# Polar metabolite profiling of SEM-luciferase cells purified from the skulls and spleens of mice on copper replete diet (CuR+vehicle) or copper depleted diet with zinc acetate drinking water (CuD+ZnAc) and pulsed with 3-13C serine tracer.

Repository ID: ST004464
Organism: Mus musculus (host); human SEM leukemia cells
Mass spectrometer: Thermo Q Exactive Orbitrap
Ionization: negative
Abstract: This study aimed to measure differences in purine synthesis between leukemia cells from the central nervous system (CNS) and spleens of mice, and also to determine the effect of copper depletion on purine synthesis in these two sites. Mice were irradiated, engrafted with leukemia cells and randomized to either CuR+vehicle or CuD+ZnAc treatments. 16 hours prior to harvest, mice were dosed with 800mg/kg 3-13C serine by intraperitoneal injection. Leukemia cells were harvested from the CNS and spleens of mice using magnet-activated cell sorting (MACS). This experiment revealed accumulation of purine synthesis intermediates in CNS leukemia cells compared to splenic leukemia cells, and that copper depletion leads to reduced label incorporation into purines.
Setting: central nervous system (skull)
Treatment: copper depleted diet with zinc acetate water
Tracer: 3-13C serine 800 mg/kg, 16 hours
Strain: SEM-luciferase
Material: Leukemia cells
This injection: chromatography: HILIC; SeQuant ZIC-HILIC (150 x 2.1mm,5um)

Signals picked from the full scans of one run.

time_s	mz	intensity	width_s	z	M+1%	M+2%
608	141.020	7.9e5	23	-	-	-
608	461.059	6.2e5	14	-	-	-
608	445.087	6.1e5	10	-	-	-
608	684.054	4.6e5	13	-	-	-
608	154.004	4.4e5	38	-	-	-
608	866.130	3.9e5	10	-	-	-
608	379.070	3.0e5	9	-	-	-
609	307.032	1.3e6	16	-	-	-
609	309.048	8.2e5	17	-	-	-
609	172.002	4.0e5	26	-	-	-
609	373.023	3.3e5	10	-	-	-
609	568.984	2.5e5	22	-	-	-
609	345.024	2.5e5	7	-	-	-
609	136.986	1.9e5	12	-	-	-
610	365.038	1.9e6	18	1	17	-
610	543.032	1.6e6	13	-	-	-
610	133.011	1.4e6	6	-	-	-
610	382.552	1.0e6	15	-	-	-
610	641.011	6.5e5	14	-	-	-
610	432.560	4.8e5	13	-	-	-
610	662.992	4.7e5	14	-	-	-
610	116.983	4.1e5	14	-	-	-
610	213.041	3.6e5	20	-	-	-
610	195.030	3.5e5	20	-	-	-
611	564.966	1.2e6	12	1	21	-
611	565.015	8.6e5	13	-	-	-
611	629.139	7.9e5	13	-	-	-
611	265.057	7.8e5	16	-	-	-
611	380.066	6.1e5	12	-	-	-
611	222.023	5.9e5	12	-	-	-
611	343.008	5.4e5	10	-	-	-
611	891.120	5.1e5	13	-	-	-
611	277.039	4.5e5	10	-	-	-
611	293.052	4.2e5	30	-	-	-
611	481.066	3.5e5	20	-	-	-
611	263.041	3.4e5	16	-	-	-
611	380.052	3.4e5	14	-	-	-
611	313.166	2.6e5	10	-	-	-
611	115.077	2.5e5	10	-	-	-
611	111.995	1.9e5	8	-	-	-
613	323.063	3.1e6	32	1	19	-
613	467.037	1.4e6	13	-	-	-
613	197.978	1.2e6	25	-	-	-
613	257.031	4.0e5	16	-	-	-
613	154.051	3.8e5	7	-	-	-
613	378.017	3.5e5	12	-	-	-
613	392.017	3.3e5	12	-	-	-
613	143.108	3.0e5	14	-	-	-
613	130.040	2.4e5	12	-	-	-
614	348.027	4.5e6	22	-	-	-
614	361.019	7.8e5	12	-	-	-
614	247.047	4.1e5	45	-	-	-
614	182.013	3.9e5	12	-	-	-
614	381.050	3.8e5	14	-	-	-
614	150.981	3.5e5	12	-	-	-
614	276.988	3.5e5	47	-	-	-
614	274.142	3.0e5	25	-	-	-
614	219.969	2.1e5	18	-	-	-
614	189.041	2.0e5	9	-	-	-
614	171.067	1.7e5	15	-	-	-
614	287.924	1.5e5	7	-	-	-
615	406.033	1.8e6	18	-	-	-
615	393.013	1.6e6	9	-	-	-
615	408.033	1.1e6	14	-	-	-
615	197.997	1.1e6	44	-	-	-
615	386.018	1.1e6	12	-	-	-
615	389.018	6.9e5	12	-	-	-
615	364.992	5.2e5	43	-	-	-
615	185.987	4.9e5	21	-	-	-
615	426.043	3.8e5	13	-	-	-
615	275.014	3.6e5	38	-	-	-
615	493.065	2.9e5	9	-	-	-
615	225.041	2.7e5	10	-	-	-
615	132.974	2.4e5	9	-	-	-
615	100.004	2.2e5	12	-	-	-
616	377.014	2.3e6	13	-	-	-
616	135.024	7.7e5	22	-	-	-
616	653.079	6.7e5	9	-	-	-
616	249.062	5.1e5	15	-	-	-
616	164.072	4.1e5	122	-	-	-
616	337.332	2.1e5	13	-	-	-
617	326.975	7.3e5	12	-	-	-
617	203.068	4.7e5	13	-	-	-
618	267.016	3.5e5	13	-	-	-
618	166.052	2.6e5	15	-	-	-
619	153.991	6.5e5	41	-	-	-
619	383.028	3.2e5	12	-	-	-
619	328.939	2.3e5	7	-	-	-
619	108.046	1.8e5	10	-	-	-
621	289.035	2.0e6	15	1	9	-
621	228.997	2.0e6	12	-	-	-
621	535.039	1.3e6	15	1	18	-
621	307.049	1.1e6	14	-	-	-
621	157.012	1.0e6	10	-	-	-
621	477.071	9.1e5	28	1	23	-
621	423.054	8.4e5	15	-	-	-
621	279.054	8.0e5	16	-	-	-
621	493.072	3.2e5	8	-	-	-
621	304.992	3.1e5	10	-	-	-
621	497.057	2.9e5	10	-	-	-
621	138.002	2.6e5	7	-	-	-
621	294.180	2.3e5	8	-	-	-
622	217.036	1.5e6	20	-	-	-
622	319.045	9.4e5	17	-	-	-
622	437.020	7.8e5	9	-	-	-
622	256.237	5.0e5	58	-	-	-
622	125.036	2.8e5	29	-	-	-
622	124.023	2.7e5	44	-	-	-
623	285.050	3.4e6	15	1	10	-
623	415.038	2.0e6	17	-	-	-
623	72.993	1.1e6	38	-	-	-
623	438.984	4.5e5	16	-	-	-
623	265.149	4.3e5	18	-	-	-
623	226.182	3.3e5	28	-	-	-
623	417.009	3.3e5	9	-	-	-
623	744.989	3.3e5	8	-	-	-
623	467.087	2.9e5	16	-	-	-
623	105.758	2.5e5	10	-	-	-
623	104.036	2.4e5	13	-	-	-
623	101.036	2.1e5	16	-	-	-
623	723.918	2.1e5	10	-	-	-
624	152.987	8.0e5	11	-	-	-
624	380.038	6.0e5	35	-	-	-
624	321.002	3.4e5	91	-	-	-
624	167.989	2.9e5	7	-	-	-
624	140.009	2.9e5	15	-	-	-
624	476.075	2.2e5	7	-	-	-
625	135.036	1.5e6	20	-	-	-
625	135.035	1.4e6	18	-	-	-
625	157.015	9.5e5	29	-	-	-
625	735.989	9.2e5	11	1	31	-
625	668.981	5.6e5	14	-	-	-
625	85.005	4.4e5	25	-	-	-
625	306.052	3.5e5	14	-	-	-
625	587.484	2.6e5	10	-	-	-
626	184.002	8.1e5	13	-	-	-
626	570.967	7.1e5	17	-	-	-
626	689.060	6.9e5	11	-	-	-
626	135.072	5.3e5	15	-	-	-
626	483.045	5.2e5	20	-	-	-
626	367.488	4.5e5	10	-	-	-
626	226.997	4.2e5	18	-	-	-
626	558.914	4.1e5	17	-	-	-
626	227.202	3.6e5	91	-	-	-
626	135.039	3.1e5	17	-	-	-
626	284.268	2.9e5	21	-	-	-
626	135.971	2.7e5	35	-	-	-
626	128.010	2.4e5	13	-	-	-
627	346.057	3.8e6	20	1	14	-
627	603.968	2.5e6	14	1	19	-
627	456.994	1.8e6	14	-	-	-
627	625.937	1.6e6	13	1	25	-
627	546.504	1.5e6	10	2	57	-
627	392.905	1.4e6	16	1	26	-
627	136.995	1.1e6	49	-	-	-
627	285.480	8.0e5	9	-	-	-
627	278.953	6.9e5	14	-	-	-
627	543.945	5.4e5	13	-	-	-
627	126.500	5.3e5	14	-	-	-
627	549.940	4.9e5	11	-	-	-
627	89.006	4.3e5	18	-	-	-
627	792.050	3.9e5	6	-	-	-
627	187.098	3.9e5	39	-	-	-
627	311.063	3.4e5	10	-	-	-
627	530.961	3.1e5	13	-	-	-
627	115.040	3.0e5	25	-	-	-
627	261.026	2.2e5	15	-	-	-
627	145.062	1.9e5	9	-	-	-
629	252.491	3.0e6	13	2	18	-
629	264.474	2.6e6	11	2	23	-
629	158.926	1.7e6	16	-	-	-
629	281.465	1.1e6	13	-	-	-
629	587.033	1.0e6	16	-	-	-
629	545.970	1.0e6	17	1	29	-
629	770.477	6.6e5	10	-	-	-
629	312.465	5.9e5	16	-	-	-
629	532.450	5.5e5	9	-	-	-
629	547.223	4.6e5	15	-	-	-
629	158.922	4.2e5	15	-	-	-
629	528.462	4.1e5	7	-	-	-
629	505.687	3.9e5	9	-	-	-
629	149.046	3.5e5	32	-	-	-
629	781.463	2.9e5	9	-	-	-
629	362.995	2.7e5	36	-	-	-
630	195.052	7.0e5	21	-	-	-
630	800.006	4.0e5	7	-	-	-
630	647.011	3.4e5	10	-	-	-
630	335.044	3.3e5	36	-	-	-
630	327.181	2.8e5	20	-	-	-
630	187.062	2.0e5	5	-	-	-
631	379.034	3.2e6	35	-	-	-
631	527.974	2.2e6	21	-	-	-
631	529.957	1.6e6	16	-	-	-
631	602.989	7.3e5	35	1	42	-
631	522.043	7.1e5	10	-	-	-
631	533.207	7.0e5	20	-	-	-
631	519.192	6.8e5	22	-	-	-
631	182.997	5.2e5	18	-	-	-
631	565.963	3.9e5	13	-	-	-
631	933.023	3.6e5	10	-	-	-
